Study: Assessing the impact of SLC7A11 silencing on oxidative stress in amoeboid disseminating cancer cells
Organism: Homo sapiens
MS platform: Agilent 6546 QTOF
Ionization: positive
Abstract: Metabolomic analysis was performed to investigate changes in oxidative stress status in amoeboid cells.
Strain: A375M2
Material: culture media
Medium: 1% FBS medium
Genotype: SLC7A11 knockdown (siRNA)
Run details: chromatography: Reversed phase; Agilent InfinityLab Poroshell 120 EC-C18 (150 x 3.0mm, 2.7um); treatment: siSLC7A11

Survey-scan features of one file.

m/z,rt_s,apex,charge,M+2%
643.103,614,1.5e4,1,-
176.069,614,1.3e4,-,-
962.132,614,1.3e4,1,37
984.113,614,1.1e4,1,-
116.069,614,1.1e4,-,-
806.205,614,1.0e4,-,-
122.026,614,8.9e3,-,-
824.116,614,8.2e3,1,33
295.072,614,7.7e3,-,-
189.067,614,7.6e3,-,-
309.127,614,7.6e3,-,-
596.507,614,6.8e3,-,-
1154.062,614,6.5e3,-,-
395.211,614,5.9e3,-,-
195.024,614,5.7e3,-,-
429.093,614,5.6e3,-,-
978.099,615,3.3e4,1,25
802.138,615,3.2e4,1,25
302.064,615,3.2e4,-,-
593.174,615,2.0e4,1,-
763.189,615,1.5e4,-,-
1000.078,615,1.2e4,1,31
372.149,615,8.9e3,-,-
1016.047,615,7.1e3,1,-
183.147,616,3.9e4,1,-
158.116,616,3.8e4,1,-
141.101,616,3.1e4,-,-
579.233,616,2.4e4,-,-
493.037,616,2.3e4,-,-
835.368,616,2.1e4,-,-
573.215,616,1.9e4,1,-
829.357,616,1.8e4,-,-
727.196,616,1.8e4,1,-
851.337,616,1.7e4,-,-
535.258,616,1.7e4,1,-
557.245,616,1.6e4,-,-
325.122,616,1.5e4,-,-
110.974,616,1.5e4,-,-
807.373,616,1.5e4,-,-
425.156,616,1.4e4,-,-
114.054,616,1.2e4,-,-
341.099,616,1.2e4,-,-
509.003,616,1.1e4,-,-
211.386,616,1.0e4,-,-
749.174,616,1.0e4,-,-
455.078,616,9.8e3,-,-
647.018,616,9.2e3,-,-
857.356,616,7.9e3,-,-
336.120,616,7.2e3,-,-
249.088,616,6.9e3,-,-
100.038,616,6.9e3,-,-
668.996,616,6.8e3,-,-
210.108,616,6.7e3,-,-
363.080,616,6.4e3,-,-
211.420,616,6.3e3,-,-
102.054,616,6.2e3,-,-
100.075,616,5.8e3,-,-
141.137,616,5.7e3,-,-
170.108,617,1.5e4,-,-
509.214,617,8.2e3,-,-
223.091,618,6.2e3,-,-
267.117,619,1.1e4,-,-
322.174,619,8.0e3,-,-
223.093,619,7.9e3,-,-
830.135,619,6.4e3,-,-
503.188,620,1.5e4,1,-
203.080,620,1.5e4,-,-
382.599,620,1.4e4,2,-
142.031,620,8.2e3,-,-
713.415,620,7.8e3,1,-
607.165,620,7.4e3,-,-
516.310,620,7.0e3,-,-
158.080,620,6.0e3,-,-
269.110,620,5.9e3,-,-
300.132,621,3.7e4,1,-
390.879,621,2.2e4,-,-
130.085,621,1.3e4,-,-
198.939,621,1.2e4,-,-
340.175,621,1.1e4,2,-
158.059,621,1.0e4,-,-
148.074,621,8.2e3,-,-
311.092,621,8.2e3,-,-
491.296,621,7.9e3,-,-
258.880,621,7.2e3,-,-
652.406,621,7.0e3,-,-
218.887,621,6.8e3,-,-
627.315,621,6.7e3,-,-
627.126,621,6.6e3,-,-
103.053,621,6.4e3,-,-
204.064,621,6.1e3,-,-
199.069,621,6.0e3,-,-
282.890,621,5.9e3,-,-
262.112,621,5.8e3,-,-
390.099,621,5.7e3,-,-
158.959,622,4.0e4,-,-
328.126,622,3.5e4,1,-
236.898,622,3.0e4,-,-
453.339,622,1.6e4,1,-
160.050,622,1.4e4,-,-
180.928,622,1.1e4,-,-
242.031,622,7.9e3,-,-
117.930,622,6.9e3,-,-
202.072,622,6.2e3,-,-
412.085,623,1.3e4,-,-
534.117,623,1.2e4,1,-
126.935,623,7.7e3,-,-
176.969,624,2.3e4,-,-
298.868,624,1.1e4,-,-
746.180,624,1.1e4,1,29
1032.976,624,9.2e3,2,-
109.942,624,7.0e3,-,-
386.188,624,7.0e3,-,-
665.182,626,2.0e4,1,-
295.112,626,2.0e4,1,-
412.611,626,6.0e3,-,-
323.156,626,5.8e3,-,-
528.196,626,5.6e3,1,-
490.120,627,2.6e4,1,-
362.188,627,2.6e4,2,-
846.197,627,1.6e4,1,31
361.078,627,1.1e4,-,-
587.147,627,1.0e4,1,22
881.336,627,7.8e3,2,-
345.139,627,7.6e3,-,-
878.330,627,6.6e3,2,-
701.387,628,2.9e4,1,-
260.184,628,1.5e4,-,-
870.347,628,6.0e3,2,-
470.183,630,2.3e4,-,-
237.002,631,6.3e3,-,-
157.016,632,1.8e4,-,-
125.026,632,1.0e4,-,-
389.046,632,6.7e3,-,-
169.016,633,1.3e4,-,-
479.120,633,1.1e4,1,-
210.042,633,8.9e3,-,-
625.146,633,8.8e3,-,-
540.984,633,7.2e3,-,-
383.029,633,7.0e3,-,-
294.977,633,6.9e3,-,-
350.982,633,6.5e3,-,-
215.021,633,6.4e3,-,-
450.807,633,5.9e3,-,-
473.103,634,2.8e4,1,-
382.925,634,2.2e4,-,-
388.942,634,1.9e4,-,-
745.413,634,1.4e4,1,-
384.200,634,1.2e4,2,-
467.087,634,1.1e4,-,-
242.915,634,9.4e3,-,-
619.129,634,8.1e3,-,-
534.968,634,7.6e3,-,-
202.922,634,7.0e3,-,-
267.154,634,6.9e3,-,-
305.082,634,5.8e3,-,-
123.010,634,5.7e3,-,-
366.959,635,2.7e4,1,-
233.080,635,6.9e3,-,-
141.021,635,5.9e3,-,-
252.863,636,1.1e4,-,-
412.858,636,1.1e4,-,-
434.841,636,8.0e3,-,-
327.076,636,7.2e3,-,-
272.183,637,1.3e4,-,-
347.062,637,9.0e3,-,-
1034.038,637,7.5e3,2,-
970.260,637,6.9e3,-,-
827.438,637,6.4e3,-,-
1019.532,638,2.2e4,-,-
238.043,638,1.8e4,-,-
820.424,638,1.7e4,-,-
232.026,638,1.6e4,-,-
1026.278,638,1.3e4,-,-
820.823,638,1.3e4,-,-
824.019,638,1.2e4,1,-
823.816,638,1.2e4,1,-
407.988,638,1.0e4,-,-
827.634,638,9.3e3,-,-
1036.525,638,8.9e3,2,-
1035.019,638,8.6e3,-,-
322.113,638,7.3e3,-,-
504.176,638,6.8e3,-,-
827.828,638,6.5e3,-,-
1036.761,638,6.4e3,-,-
140.949,638,6.3e3,-,-
1030.022,638,6.2e3,2,-
823.422,638,6.0e3,-,-
776.607,638,6.0e3,-,-
1034.767,638,5.9e3,2,-
828.418,638,5.7e3,-,-
1019.784,639,3.8e4,2,-
816.631,639,3.7e4,-,-
1025.529,639,2.8e4,2,-
815.828,639,2.8e4,1,-
1025.279,639,2.6e4,2,-
294.102,639,2.2e4,-,-
353.113,639,2.1e4,-,-
820.624,639,1.7e4,-,-
270.074,639,1.7e4,-,-
248.097,639,1.5e4,-,-
